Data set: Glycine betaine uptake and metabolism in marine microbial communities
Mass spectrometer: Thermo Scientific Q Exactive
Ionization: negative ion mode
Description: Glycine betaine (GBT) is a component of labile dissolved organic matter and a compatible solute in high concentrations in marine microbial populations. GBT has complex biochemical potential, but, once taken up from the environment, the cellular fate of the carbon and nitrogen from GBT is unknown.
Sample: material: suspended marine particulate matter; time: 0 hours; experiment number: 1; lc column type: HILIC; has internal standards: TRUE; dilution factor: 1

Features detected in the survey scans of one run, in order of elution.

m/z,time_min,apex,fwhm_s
61.9981,16.02,2.5e5,8
265.9105,16.02,2.0e5,56
248.9225,16.02,1.6e5,26
123.0553,16.05,4.2e5,18
150.0664,16.05,3.8e5,7
121.0396,16.05,2.1e5,6
216.0889,16.05,2.0e5,12
173.0826,16.05,1.7e5,26
177.0775,16.05,1.7e5,12
117.0183,16.05,1.5e5,19
146.0715,16.05,1.1e5,9
112.9845,16.07,1.9e5,14
249.9703,16.07,1.3e5,18
143.1068,16.10,2.9e5,8
101.0233,16.10,1.9e5,10
222.9147,16.10,1.6e5,21
60.8696,16.12,6.5e5,7
94.9919,16.12,1.5e5,24
256.9112,16.13,1.7e5,7
253.9024,16.13,1.2e5,7
61.0361,16.15,3.0e5,31
134.9809,16.15,2.0e5,69
192.9718,16.15,9.5e4,10
256.9468,16.18,1.8e5,31
114.9352,16.20,2.5e5,21
188.9538,16.20,1.8e5,27
214.9335,16.20,1.1e5,13
98.9657,16.21,1.6e5,24
89.0233,16.21,1.2e5,10
61.0048,16.23,2.2e5,12
339.9045,16.23,1.6e5,34
138.0187,16.23,1.5e5,24
117.0183,16.23,1.2e5,7
60.8696,16.26,6.3e5,8
227.9484,16.26,2.2e5,14
112.9981,16.26,1.1e5,8
215.0740,16.27,1.8e5,27
88.0392,16.27,1.5e5,9
134.0350,16.31,5.8e5,9
86.0236,16.31,4.8e5,14
133.0510,16.31,4.4e5,9
66.0085,16.31,3.7e5,8
186.0780,16.31,3.5e5,8
110.0348,16.31,2.8e5,26
161.0461,16.31,2.6e5,19
198.0782,16.31,2.5e5,8
93.0082,16.31,2.2e5,13
187.0620,16.31,1.9e5,15
146.0715,16.31,1.8e5,29
173.0462,16.31,1.8e5,18
152.0456,16.31,1.7e5,8
125.0346,16.31,1.7e5,12
135.0554,16.31,1.6e5,16
161.0826,16.31,1.6e5,8
225.0891,16.31,1.6e5,8
100.0393,16.31,1.2e5,24
202.0731,16.32,1.9e5,15
166.0536,16.34,1.2e5,24
210.0591,16.38,1.7e5,81
60.9567,16.43,3.5e5,57
105.9348,16.43,1.5e5,21
274.9094,16.43,1.3e5,9
205.1594,16.45,1.8e5,56
137.0347,16.48,1.5e5,12
101.0345,16.48,1.5e5,8
89.0232,16.48,1.1e5,7
111.0189,16.49,1.5e5,14
120.0557,16.53,6.7e5,7
171.0669,16.53,6.3e5,4
118.0400,16.53,6.1e5,4
121.0509,16.53,5.7e5,7
122.0349,16.53,5.5e5,7
162.0666,16.53,3.8e5,7
147.0667,16.53,3.0e5,12
172.0622,16.53,2.7e5,5
121.0397,16.53,2.6e5,12
144.0558,16.53,2.5e5,23
198.0780,16.53,2.4e5,16
133.0397,16.53,2.3e5,14
187.0619,16.53,2.2e5,4
190.0729,16.53,2.2e5,5
202.0731,16.53,1.9e5,8
96.0080,16.53,1.4e5,16
166.0616,16.53,1.1e5,18
105.0447,16.54,4.7e5,11
227.9503,16.54,2.3e5,19
61.0096,16.54,2.1e5,10
96.0556,16.54,1.5e5,6
94.9919,16.54,1.2e5,5
61.9984,16.56,2.3e5,18
248.9225,16.56,1.5e5,15
166.0535,16.57,1.3e5,9
203.9285,16.57,1.3e5,9
101.0233,16.57,1.2e5,24
249.9703,16.62,1.2e5,14
61.0269,16.67,3.3e5,30
165.0187,16.67,1.2e5,9
222.9147,16.68,1.2e5,33
132.9834,16.70,6.6e5,264
190.9744,16.70,3.0e5,6
173.0461,16.70,1.8e5,20
171.1384,16.70,1.7e5,20
253.9027,16.70,1.4e5,7
112.9982,16.70,1.2e5,12
158.0464,16.70,1.1e5,10
90.0086,16.71,3.6e5,14
137.0347,16.71,2.1e5,12
202.0732,16.71,1.5e5,7
146.0350,16.71,1.3e5,14
173.9769,16.71,8.5e4,8
61.0047,16.73,2.5e5,22
236.9147,16.73,1.1e5,7
133.9841,16.74,1.8e5,12
188.9539,16.76,1.8e5,57
246.9300,16.76,1.7e5,115
133.0397,16.76,1.5e5,15
146.0714,16.78,1.5e5,12
152.0457,16.78,1.5e5,8
304.9206,16.78,1.4e5,25
131.0354,16.79,5.1e5,9
112.9845,16.79,1.2e5,18
150.0301,16.79,1.1e5,9
163.0617,16.81,5.1e5,13
159.0668,16.81,3.6e5,14
93.0083,16.81,2.0e5,19
256.9112,16.81,1.9e5,17
161.0461,16.81,1.9e5,11
140.0456,16.81,1.8e5,7
177.0776,16.81,1.8e5,19
100.0393,16.81,1.6e5,19
249.9703,16.81,1.4e5,11
139.0503,16.81,1.3e5,8
203.9285,16.81,1.2e5,14
134.0714,16.81,1.0e5,6
84.0079,16.82,2.8e5,23
172.0622,16.82,1.9e5,16
129.0911,16.82,1.7e5,49
256.9468,16.82,1.6e5,18
274.9090,16.82,1.0e5,8
280.9058,16.84,1.9e5,45
164.0457,16.86,1.1e5,11
119.0240,16.87,1.7e5,16
184.0623,16.87,1.3e5,15
174.0667,16.87,1.0e5,16
138.0187,16.89,1.8e5,27
100.0029,16.89,1.2e5,29
61.0174,16.90,3.9e5,16
101.0233,16.90,1.4e5,14
227.9459,16.92,2.0e5,10
60.8695,16.97,6.3e5,17
322.9183,16.98,1.3e5,10
157.0115,16.98,1.1e5,6
60.9741,17.00,1.8e5,13
265.9104,17.01,2.0e5,37
80.0105,17.01,1.6e5,20
60.9571,17.03,2.7e5,7
96.0080,17.04,1.5e5,4
129.0911,17.04,9.6e4,8
138.0663,17.07,2.7e5,8
114.0185,17.07,2.6e5,10
111.0189,17.07,2.2e5,7
172.0622,17.07,1.8e5,7
119.0241,17.07,1.2e5,7
112.9981,17.09,1.4e5,16
61.0270,17.11,3.1e5,20
61.0360,17.11,2.9e5,35
256.9469,17.11,1.6e5,8
133.9842,17.12,1.4e5,18
205.1594,17.15,1.3e5,23
198.9556,17.15,1.1e5,8
256.9109,17.18,1.3e5,8
272.9245,17.20,2.1e5,61
248.9222,17.20,1.6e5,9
98.9657,17.22,1.4e5,8
60.9566,17.23,3.0e5,35
101.0233,17.23,1.5e5,40
112.9981,17.23,1.2e5,13
60.8696,17.25,6.7e5,14
72.0079,17.25,2.0e5,39
61.0173,17.28,4.5e5,13
69.0082,17.28,2.9e5,9
166.0616,17.28,2.3e5,13
100.0393,17.28,1.8e5,25
76.9868,17.28,1.8e5,9
138.0187,17.28,1.8e5,62
191.0569,17.28,1.7e5,8
95.0240,17.29,5.6e5,13
202.0730,17.29,2.3e5,16
134.9809,17.29,1.9e5,57
76.0028,17.29,1.7e5,9
139.0504,17.31,2.1e5,5
249.9703,17.31,1.6e5,8
157.0512,17.34,6.7e5,7
82.0399,17.34,6.7e5,15
133.0510,17.34,6.2e5,6
159.0669,17.34,5.9e5,11
110.0349,17.34,5.9e5,13
90.0086,17.34,5.5e5,7
186.0780,17.34,5.2e5,11
147.0667,17.34,4.7e5,10
93.0082,17.34,4.7e5,7
189.0776,17.34,4.6e5,12
187.0620,17.34,4.3e5,4
121.0397,17.34,4.2e5,8
149.0460,17.34,4.1e5,7
111.0189,17.34,3.7e5,12
198.0781,17.34,3.6e5,9
177.0775,17.34,3.3e5,8
164.0458,17.34,3.2e5,7
160.0509,17.34,3.1e5,19
144.0558,17.34,3.1e5,10
146.0351,17.34,3.0e5,9
146.0716,17.34,2.9e5,20
173.0462,17.34,2.7e5,8
96.0080,17.34,2.6e5,27
120.0193,17.34,2.5e5,10
119.0241,17.34,2.4e5,17
135.0555,17.34,2.4e5,7
116.0244,17.34,2.3e5,10
140.0456,17.34,2.3e5,10
94.0286,17.34,2.0e5,12
201.0779,17.34,2.0e5,10
150.0302,17.34,2.0e5,9
96.0556,17.34,1.9e5,25
225.0892,17.34,1.9e5,8
80.0106,17.34,1.9e5,16
113.0346,17.34,1.7e5,11
123.0189,17.34,1.5e5,8
210.0783,17.34,1.5e5,11
185.0827,17.34,1.3e5,8
214.9334,17.34,1.2e5,25
110.0237,17.34,9.6e4,12
246.9302,17.36,1.3e5,5
61.0048,17.37,3.2e5,12
112.9845,17.40,1.6e5,34
227.9493,17.42,2.3e5,53
203.9284,17.44,1.2e5,12
129.0912,17.44,1.2e5,12
128.0343,17.47,1.3e5,13
238.9486,17.48,2.9e5,6
61.0359,17.48,2.6e5,22
60.9776,17.48,1.6e5,13
107.0433,17.50,6.6e5,6
65.9972,17.50,6.3e5,7
159.0669,17.50,6.1e5,8
99.0188,17.50,6.0e5,4
111.0553,17.50,5.4e5,4
108.0192,17.50,5.3e5,10
138.0663,17.50,5.2e5,6
97.0396,17.50,4.7e5,5
125.0346,17.50,4.2e5,11
93.0083,17.50,3.9e5,4
152.0457,17.50,3.7e5,7
162.0666,17.50,3.7e5,13
137.0347,17.50,3.4e5,8
173.0826,17.50,2.8e5,12
116.0244,17.50,2.7e5,14
113.0346,17.50,2.6e5,8
161.0461,17.50,2.6e5,37
150.0300,17.50,2.4e5,10
108.0386,17.50,1.9e5,13
265.9104,17.51,1.6e5,5
227.9458,17.53,2.3e5,11
153.7205,17.53,9.7e4,6
98.9657,17.56,1.4e5,18
60.8696,17.59,6.1e5,8
137.9396,17.59,1.2e5,16
171.0669,17.61,5.1e5,8
61.0270,17.62,3.2e5,33
119.0240,17.62,2.3e5,8
133.0397,17.62,1.9e5,27
210.0592,17.62,1.8e5,15
94.0287,17.62,1.3e5,8
256.9468,17.64,1.6e5,34
190.0730,17.66,1.5e5,12
133.0592,17.66,1.4e5,7
61.0361,17.67,2.5e5,16
256.9111,17.72,1.4e5,29
90.0086,17.75,4.1e5,8
162.0665,17.75,2.8e5,5
96.0080,17.75,1.9e5,41
84.0192,17.75,1.4e5,12
129.0911,17.75,1.2e5,10
100.0029,17.75,1.2e5,19
123.9010,17.77,1.4e5,25
60.9571,17.78,2.8e5,20
165.0187,17.83,1.3e5,39
245.9141,17.83,1.0e5,20
205.1595,17.84,1.5e5,56
60.9566,17.88,3.5e5,35
122.0349,17.89,6.6e5,4
107.0240,17.89,5.1e5,5
110.0349,17.89,4.3e5,5
172.0622,17.89,3.4e5,5
189.0776,17.89,3.3e5,8
202.0731,17.89,3.2e5,14
160.0509,17.89,1.9e5,11
135.9442,17.91,2.0e5,22
137.0348,17.91,1.7e5,5
129.0912,17.92,1.9e5,11
98.9657,17.92,1.1e5,11
253.9028,17.94,1.2e5,8
61.0275,17.95,2.0e5,7
61.0167,17.99,6.0e5,11
111.0189,17.99,2.9e5,13
203.9284,17.99,1.3e5,12
304.9205,17.99,1.2e5,14
61.0173,18.00,5.9e5,11
148.0507,18.00,4.4e5,8
61.0359,18.00,3.4e5,40
188.9539,18.00,1.8e5,32
173.0826,18.02,1.9e5,12
249.9703,18.02,1.2e5,21
322.9189,18.05,1.2e5,11
146.0351,18.08,1.4e5,8
227.9491,18.10,1.8e5,4
165.0776,18.11,1.3e5,7
61.0167,18.14,6.2e5,12
61.0268,18.14,3.2e5,40
120.0193,18.14,1.5e5,12
61.0368,18.16,1.6e5,21
265.9103,18.17,1.9e5,22
245.9139,18.17,1.6e5,7
123.0190,18.17,1.3e5,6
60.9666,18.19,6.6e5,8
90.0086,18.19,3.9e5,16
116.0243,18.19,2.0e5,9
190.0730,18.19,1.7e5,23
60.9787,18.22,2.7e5,19
61.0087,18.22,2.0e5,8
88.0392,18.22,9.6e4,10
214.9336,18.22,8.8e4,8
139.0503,18.24,1.3e5,15
203.0934,18.24,1.1e5,12
92.0494,18.25,2.3e5,26
100.0029,18.25,1.5e5,17
201.0778,18.25,1.2e5,12
159.0669,18.27,5.2e5,11
161.0461,18.27,2.1e5,18
146.0715,18.27,2.0e5,18
105.9348,18.27,1.8e5,41
178.0616,18.27,1.7e5,11
101.0345,18.27,1.6e5,9
110.0430,18.27,1.5e5,10
184.0623,18.28,1.7e5,20
150.0300,18.28,1.1e5,9
141.0005,18.28,1.1e5,10
200.0938,18.28,9.7e4,8
203.9284,18.30,1.5e5,8
112.9981,18.30,1.1e5,17
118.0400,18.33,5.4e5,6
172.0622,18.33,2.6e5,20
94.0286,18.33,1.0e5,8
148.0507,18.35,6.7e5,8
107.0240,18.35,4.6e5,6
123.0554,18.35,4.3e5,10
133.0510,18.35,4.1e5,6
147.0667,18.35,3.6e5,8
110.0348,18.35,3.5e5,5
137.0347,18.35,2.3e5,19
96.0556,18.35,2.0e5,8
134.0715,18.35,1.8e5,20
100.0393,18.35,1.7e5,45
135.0555,18.35,1.6e5,7
164.0458,18.35,1.4e5,8
175.0618,18.36,5.2e5,9
227.9479,18.36,2.0e5,19
72.0079,18.36,2.0e5,77
191.0935,18.36,1.1e5,8
140.0456,18.39,1.9e5,18
256.9468,18.39,1.4e5,10
205.1594,18.41,1.7e5,25
214.0805,18.41,1.6e5,161
107.0370,18.43,1.1e5,10
60.8696,18.44,6.4e5,19
61.0024,18.46,4.4e5,4
216.0888,18.47,1.5e5,9
60.9672,18.49,2.3e5,11
129.0911,18.49,2.1e5,12
138.0188,18.50,1.7e5,23
100.9845,18.52,4.3e5,168
61.0096,18.54,2.1e5,7
253.9028,18.54,2.0e5,9
128.0342,18.55,9.2e4,7
87.0188,18.58,2.1e5,37
105.9348,18.58,1.7e5,9
249.9704,18.58,1.6e5,14
60.9781,18.60,2.5e5,12
88.0028,18.60,1.8e5,14
113.0345,18.61,1.9e5,31
80.0106,18.61,1.8e5,41
101.0345,18.61,1.5e5,36
120.0557,18.63,6.5e5,16
121.0509,18.63,6.0e5,13
107.0240,18.63,5.8e5,8
99.0188,18.63,3.9e5,8
124.0506,18.63,3.7e5,23
65.9972,18.63,3.6e5,7
60.9567,18.63,3.2e5,18
76.9868,18.63,2.4e5,8
